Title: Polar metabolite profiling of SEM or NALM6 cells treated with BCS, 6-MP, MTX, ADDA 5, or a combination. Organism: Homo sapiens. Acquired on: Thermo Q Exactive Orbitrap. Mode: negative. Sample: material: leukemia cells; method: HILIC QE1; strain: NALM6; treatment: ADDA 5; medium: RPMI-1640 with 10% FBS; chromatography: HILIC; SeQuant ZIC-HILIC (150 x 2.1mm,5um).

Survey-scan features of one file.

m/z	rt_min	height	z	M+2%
111.009	5.30	4.4e6	-	-
289.038	5.36	4.8e6	-	-
217.020	5.36	3.9e6	1	-
373.022	5.36	2.9e6	-	-
382.966	5.36	2.4e6	-	-
316.040	5.36	2.2e6	-	-
126.986	5.36	2.2e6	-	-
144.997	5.36	2.0e6	-	-
246.023	5.36	2.0e6	-	-
245.015	5.36	1.7e6	-	-
187.022	5.36	1.5e6	-	-
305.052	5.36	1.4e6	1	-
394.931	5.36	1.3e6	-	-
284.845	5.36	1.2e6	-	-
288.041	5.36	1.1e6	-	-
261.010	5.36	1.1e6	-	-
111.957	5.36	7.8e5	-	-
393.038	5.36	7.5e5	-	-
154.003	5.36	7.2e5	-	-
377.054	5.36	7.0e5	-	-
372.026	5.36	6.3e5	-	-
140.035	5.36	5.5e5	-	-
233.015	5.36	5.2e5	-	-
248.974	5.36	4.7e5	-	-
203.017	5.36	4.0e5	-	-
302.985	5.38	1.3e6	-	-
186.005	5.38	4.3e5	-	-
277.944	5.41	6.3e5	-	-
85.030	5.44	5.3e6	-	-
272.003	5.44	5.2e6	1	-
174.017	5.44	4.2e6	-	-
216.015	5.44	3.1e6	-	-
85.004	5.44	1.5e6	-	-
157.014	5.44	4.8e5	-	-
586.993	5.49	5.2e6	1	9
102.020	5.49	5.0e6	-	-
276.988	5.49	5.0e6	-	-
174.013	5.49	4.7e6	1	-
83.014	5.49	4.1e6	1	-
426.938	5.49	4.0e6	1	-
